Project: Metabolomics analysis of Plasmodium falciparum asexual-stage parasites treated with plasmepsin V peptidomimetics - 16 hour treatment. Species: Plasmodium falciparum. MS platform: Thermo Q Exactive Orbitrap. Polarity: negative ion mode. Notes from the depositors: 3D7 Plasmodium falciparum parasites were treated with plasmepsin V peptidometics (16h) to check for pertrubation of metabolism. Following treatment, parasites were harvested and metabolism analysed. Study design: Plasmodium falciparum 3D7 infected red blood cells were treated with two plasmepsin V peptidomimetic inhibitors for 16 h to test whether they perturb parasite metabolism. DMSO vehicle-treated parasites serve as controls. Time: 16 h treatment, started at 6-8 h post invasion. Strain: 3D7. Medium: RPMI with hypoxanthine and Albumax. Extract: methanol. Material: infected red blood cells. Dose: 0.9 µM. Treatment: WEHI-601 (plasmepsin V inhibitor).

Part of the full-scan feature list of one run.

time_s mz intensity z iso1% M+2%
260 486.344 8.4e5 1 35 -
260 164.072 3.7e5 - - -
260 668.339 3.9e5 - - -
261 584.357 2.9e6 1 31 8
261 224.093 1.2e6 1 10 -
261 500.278 1.0e6 1 26 -
262 582.342 1.2e6 1 35 -
262 460.328 7.9e5 - - -
263 284.114 4.8e5 1 17 -
263 448.307 4.3e5 1 38 -
263 570.332 4.0e5 - - -
264 391.285 7.0e5 1 29 -
264 155.108 6.6e5 1 13 -
265 478.294 7.2e5 - - -
265 580.326 4.9e5 - - -
265 640.308 3.8e5 1 28 -
266 556.326 3.1e6 1 30 -
269 129.092 5.2e6 1 8 -
269 313.119 2.8e6 1 20 -
269 255.114 9.2e5 1 17 -
269 452.280 6.2e5 1 25 -
269 331.130 5.7e5 1 21 -
269 268.083 5.4e5 - - -
272 187.007 6.1e5 - - -
273 187.134 6.6e5 1 12 -
275 713.475 1.2e6 1 30 36
275 237.124 7.0e5 1 14 -
276 178.051 5.1e6 1 10 -
276 677.499 3.1e6 1 44 10
276 739.500 2.9e6 1 45 14
276 134.061 1.2e6 1 8 -
276 254.103 1.1e6 - - -
276 407.280 8.8e5 1 25 -
276 464.301 6.7e5 1 26 -
276 171.103 5.7e5 1 8 -
276 136.040 3.7e5 - - -
277 451.329 2.8e7 1 27 5
277 513.329 1.6e7 1 41 8
277 115.076 1.2e7 1 8 -
277 487.306 5.3e6 1 26 34
277 238.072 2.6e6 - - -
277 473.311 9.3e5 1 26 -
277 189.113 7.2e5 - - -
277 317.114 6.3e5 - - -
277 157.087 4.5e5 - - -
277 112.986 4.2e5 - - -
277 187.098 4.0e5 - - -
277 240.088 3.7e5 - - -
277 535.312 3.6e5 - - -
278 233.103 1.0e6 - - -
278 391.151 9.9e5 - - -
278 371.219 9.5e5 1 18 -
278 528.267 7.5e5 - - -
278 152.072 5.6e5 - - -
278 180.066 5.2e5 - - -
278 298.190 4.0e5 - - -
278 306.076 4.0e5 - - -
278 185.106 4.0e5 - - -
278 152.535 3.8e5 - - -
279 225.161 1.1e7 1 12 1
280 165.019 3.9e5 - - -
281 250.940 4.1e5 - - -
283 268.924 2.7e6 - - -
283 145.984 8.4e5 - - -
284 162.960 7.9e6 - - -
286 189.943 9.2e5 - - -
286 229.935 7.9e5 - - -
286 230.936 5.0e5 - - -
287 334.896 1.2e7 - - -
288 546.823 9.0e5 - - -
289 228.932 2.9e7 - - -
290 96.988 5.3e5 - - -
290 336.899 4.3e5 - - -
291 294.904 1.6e7 1 4 -
291 312.914 5.7e6 1 4 -
291 378.886 1.7e6 - - -
291 335.900 5.4e5 - - -
291 228.956 5.2e5 - - -
291 462.868 4.3e5 - - -
292 484.850 1.4e6 - - -
292 440.887 8.4e5 - - -
292 246.942 5.9e5 - - -
294 347.886 3.4e6 - - -
294 401.871 6.5e5 - - -
294 166.054 5.7e5 - - -
296 348.388 4.1e5 - - -
298 400.868 1.2e7 - - -
299 440.860 3.3e6 - - -
299 612.798 2.3e6 - - -
301 356.904 1.1e6 1 8 -
301 353.049 3.8e5 - - -
301 207.953 3.6e5 - - -
302 190.944 4.8e5 - - -
313 116.929 4.6e5 - - -
315 506.832 2.6e6 - - -
320 100.986 1.1e7 - - -
338 367.882 2.5e6 - - -
340 100.986 1.0e7 - - -
346 665.779 5.6e5 - - -
347 314.900 4.2e5 - - -
355 824.727 1.7e6 - - -
355 176.976 4.4e5 - - -
358 875.684 3.9e5 - - -
367 138.056 3.7e5 - - -
372 1036.655 3.7e5 - - -
373 389.877 3.8e5 - - -
374 559.815 5.6e5 - - -
374 115.001 5.4e5 - - -
374 738.759 4.6e5 - - -
380 771.745 3.8e5 - - -
384 579.811 6.0e5 - - -
388 685.778 5.4e5 - - -
388 632.795 3.9e5 - - -
403 718.762 8.1e5 - - -
415 930.691 9.5e5 - - -
442 311.169 4.0e5 - - -
448 221.082 5.0e5 - - -
450 154.087 8.0e5 1 13 -
452 109.004 5.9e5 - - -
453 193.051 2.6e6 1 10 -
453 143.108 2.1e6 1 8 -
453 248.080 1.4e6 2 28 -
453 293.176 1.2e6 1 22 -
453 149.995 8.6e5 - - -
453 241.072 7.1e5 - - -
453 114.936 6.9e5 - - -
453 151.015 3.7e5 - - -
453 385.234 3.5e5 1 23 -
454 115.076 2.9e6 - - -
454 237.125 2.1e6 1 13 -
454 391.285 1.3e6 1 22 -
454 171.066 1.1e6 - - -
454 556.326 1.1e6 1 18 -
454 91.022 7.5e5 - - -
454 584.357 7.5e5 1 30 -
454 452.279 6.1e5 - - -
454 227.092 5.9e5 - - -
454 500.277 5.7e5 - - -
454 342.141 5.7e5 - - -
454 597.311 4.4e5 - - -
454 478.294 4.1e5 - - -
454 171.103 3.6e5 - - -
455 225.161 1.3e8 1 13 1
455 451.329 1.0e8 1 28 4
455 513.329 6.6e7 1 29 6
455 353.049 3.7e7 1 21 3
455 677.499 3.4e7 1 43 11
455 739.499 3.2e7 1 43 11
455 473.311 6.9e6 1 32 3
455 761.482 4.5e6 1 42 10
455 535.311 3.6e6 1 22 -
455 699.480 3.5e6 1 46 -
455 527.345 2.8e6 1 31 -
455 487.306 2.7e6 1 26 37
455 667.423 2.5e6 2 68 -
455 172.040 2.0e6 1 16 -
455 313.119 1.8e6 - - -
455 495.292 1.8e6 1 35 -
455 557.294 1.5e6 1 25 -
455 783.463 1.4e6 1 50 -
455 753.516 1.4e6 1 42 -
455 579.276 9.3e5 - - -
455 238.072 9.1e5 - - -
455 352.065 8.5e5 - - -
455 666.917 8.1e5 - - -
455 143.071 7.4e5 - - -
455 407.280 7.2e5 - - -
455 619.294 7.1e5 - - -
455 721.463 5.6e5 - - -
455 159.103 5.6e5 - - -
455 185.082 5.2e5 - - -
455 464.303 5.0e5 - - -
455 157.087 4.9e5 - - -
455 187.098 4.6e5 - - -
455 805.445 4.6e5 - - -
455 227.129 4.5e5 - - -
455 517.274 4.5e5 - - -
455 823.480 4.5e5 - - -
455 131.071 4.4e5 - - -
455 641.275 4.0e5 - - -
455 812.970 4.0e5 - - -
455 255.114 3.9e5 - - -
455 241.144 3.8e5 - - -
455 206.033 3.6e5 - - -
455 199.098 3.6e5 - - -
456 121.030 6.0e7 1 7 -
456 101.061 3.4e6 - - -
456 233.103 3.2e6 - - -
456 152.072 2.7e6 - - -
456 528.267 2.0e6 1 33 -
456 208.062 1.5e6 - - -
456 375.031 1.3e6 - - -
456 224.166 1.2e6 - - -
456 411.275 1.1e6 - - -
456 190.054 1.1e6 - - -
456 129.056 1.0e6 - - -
456 152.535 9.4e5 - - -
456 845.465 9.1e5 1 51 -
456 210.077 8.7e5 - - -
456 134.047 8.1e5 - - -
456 157.051 8.1e5 - - -
456 137.048 7.7e5 - - -
456 805.383 7.3e5 - - -
456 248.592 7.2e5 - - -
456 306.077 6.7e5 - - -
456 316.131 6.1e5 - - -
456 474.234 5.8e5 - - -
456 133.087 5.4e5 - - -
456 298.191 5.1e5 - - -
456 226.108 4.9e5 - - -
456 201.124 4.8e5 - - -
456 136.040 4.7e5 - - -
456 296.082 4.5e5 - - -
456 415.023 4.4e5 - - -
456 170.082 4.3e5 - - -
456 261.137 4.0e5 - - -
456 867.443 3.7e5 - - -
457 138.056 1.8e7 1 8 -
457 204.028 6.5e5 - - -
457 144.046 6.3e5 - - -
457 242.067 5.3e5 - - -
457 147.066 5.2e5 - - -
457 143.035 4.2e5 - - -
457 318.662 3.7e5 - - -
458 230.013 3.8e5 - - -
458 100.986 8.0e6 - - -
466 400.868 8.5e6 - - -
467 188.939 2.3e7 - - -
467 272.922 2.0e6 - - -
467 506.832 1.9e6 - - -
467 559.815 5.3e5 - - -
471 168.067 1.9e6 1 10 -
471 133.992 5.2e5 - - -
471 1014.673 3.7e5 - - -
474 206.950 8.8e6 - - -
474 194.049 3.8e5 - - -
475 824.727 1.5e6 - - -
475 401.871 4.8e5 - - -
475 665.779 4.8e5 - - -
475 228.932 1.9e7 - - -
475 334.896 8.2e6 - - -
475 440.860 2.4e6 - - -
475 484.850 1.0e6 - - -
476 294.904 1.0e7 - - -
476 312.914 3.9e6 - - -
476 347.886 2.8e6 - - -
476 612.798 2.0e6 - - -
478 189.943 6.0e5 - - -
478 632.795 3.6e5 - - -
480 184.968 7.0e6 - - -
481 378.886 1.1e6 - - -
487 162.960 4.8e6 - - -
487 268.924 1.6e6 1 2 -
487 579.811 5.0e5 - - -
490 367.882 2.1e6 - - -
490 930.692 8.6e5 - - -
492 295.907 4.7e5 - - -
493 142.066 4.9e5 - - -
496 100.986 9.9e6 - - -
496 186.056 1.2e6 1 14 -
496 96.988 4.1e5 - - -
497 122.968 1.4e7 - - -
499 140.978 4.9e6 - - -
503 178.051 6.0e5 1 12 -
507 228.956 4.1e5 - - -
510 685.778 4.8e5 - - -
512 218.103 7.6e5 1 12 -
527 718.762 7.8e5 - - -
536 179.059 4.1e5 2 25 -
537 359.125 7.0e5 1 20 -
550 738.759 3.8e5 - - -
565 89.024 8.2e5 - - -
583 89.024 2.5e6 1 5 -
585 164.072 5.1e6 1 11 -
586 415.184 4.2e5 1 20 -
586 351.919 4.3e5 2 24 -
587 89.024 2.4e6 - - -
587 404.901 4.4e5 - - -
587 384.905 3.7e5 - - -
590 331.923 5.6e5 - - -
590 474.906 5.3e5 1 7 -
591 236.998 1.3e6 1 6 -
592 262.977 1.9e6 1 7 -
592 368.942 1.2e6 1 10 -
592 315.034 7.6e5 1 12 -
592 337.016 6.3e5 1 15 -
593 135.031 2.5e7 1 6 -
593 157.013 9.7e6 1 6 -
593 197.006 5.0e6 1 5 -
593 293.052 9.4e5 1 13 -
593 298.937 5.0e5 - - -
593 136.028 3.9e5 - - -
593 442.980 3.6e5 1 8 -
594 302.970 1.8e6 - - -
594 219.014 1.2e6 - - -
594 395.112 9.9e5 1 14 -
594 408.934 5.6e5 - - -
594 240.996 3.8e5 - - -
595 417.094 6.6e5 1 23 -
595 315.960 3.8e5 - - -
597 439.076 4.7e5 - - -
605 554.985 4.9e5 - - -
608 533.002 3.6e5 - - -
609 576.966 4.8e5 - - -
609 237.138 4.3e5 - - -
611 471.002 7.5e5 - - -
612 150.017 4.9e5 - - -
613 128.035 1.1e7 - - -
616 129.039 6.9e5 - - -
617 449.020 5.0e5 - - -
618 365.038 3.5e6 1 13 -
618 405.030 1.4e6 - - -
618 917.602 4.9e5 1 35 -
619 130.087 1.2e7 1 7 -
620 625.119 6.3e5 1 25 -
621 916.602 1.1e6 - - -
623 299.066 6.6e6 - - -
623 427.038 4.1e5 - - -
624 689.429 7.9e6 1 37 14
624 915.598 2.2e6 - - -
624 603.137 1.2e6 1 27 16
625 343.056 3.5e6 1 13 -
625 300.070 6.6e5 - - -
626 237.144 6.9e5 - - -
628 519.154 4.5e6 1 22 11
628 237.066 3.2e6 - - -
628 237.045 1.6e6 - - -
628 237.131 1.5e6 - - -
628 779.237 7.5e5 - - -
629 497.172 2.2e7 1 20 11
629 237.111 2.5e6 - - -
629 463.260 6.0e5 - - -
629 301.088 5.4e5 - - -
630 259.073 3.7e7 1 9 5
630 303.063 2.5e6 - - -
630 257.058 7.0e5 - - -
630 581.155 5.0e5 - - -
630 301.061 3.9e5 - - -
631 237.091 4.7e8 1 9 4
631 757.256 2.4e6 1 31 -
631 277.084 1.7e6 1 8 -
631 995.353 8.6e5 1 21 -
631 136.007 7.1e5 - - -
631 93.973 6.3e5 - - -
631 184.098 4.5e5 - - -
631 448.180 4.0e5 - - -
632 475.190 4.0e7 1 21 11
632 299.092 1.2e7 1 12 -
632 735.272 3.6e6 1 33 19
632 713.291 2.4e6 1 34 24
632 387.046 4.1e5 - - -
633 951.389 6.9e5 1 43 -
633 259.129 5.6e5 - - -
633 1017.335 4.8e5 - - -
633 237.188 4.6e5 - - -
634 237.051 2.3e6 - - -
634 237.124 2.1e6 - - -
634 973.369 4.4e5 - - -
634 237.038 5.1e5 - - -
638 237.131 1.2e6 - - -
640 625.119 5.5e5 - - -
640 354.171 3.6e5 - - -
641 146.046 9.7e5 - - -
642 322.069 4.5e5 - - -
644 405.030 7.8e5 1 13 -
644 471.002 4.4e5 1 15 -
645 740.496 1.2e6 1 38 9
646 178.072 1.1e6 1 7 -
646 162.960 7.2e5 - - -
646 116.072 3.7e5 - - -
648 130.087 1.0e7 1 6 -
648 514.325 8.1e6 1 28 6
648 140.978 1.1e6 - - -
649 188.939 2.7e6 1 3 -
655 206.950 1.4e6 1 3 -
656 146.966 1.4e6 - - -
660 400.868 2.3e6 1 6 -
660 440.860 7.8e5 1 7 -
661 612.798 7.8e5 1 10 -
662 228.932 2.4e6 - - -
662 334.896 1.6e6 - - -
662 347.886 8.9e5 - - -
663 294.904 1.6e6 - - -
663 367.882 7.4e5 - - -
663 312.914 7.1e5 - - -
663 484.850 3.6e5 - - -
664 506.832 7.5e5 - - -
664 824.727 6.1e5 - - -
671 188.036 4.4e5 - - -
671 232.026 3.9e5 - - -
672 148.044 3.6e6 1 5 5
677 203.083 1.6e6 1 14 2
685 185.093 3.6e5 1 9 -
701 222.098 4.8e5 - - -
703 166.054 1.8e6 - - -
720 149.046 5.7e5 1 7 -
727 116.072 2.3e6 1 6 -
731 513.329 2.2e6 - - -
731 87.009 3.6e5 1 3 -
733 177.041 5.0e6 1 7 -
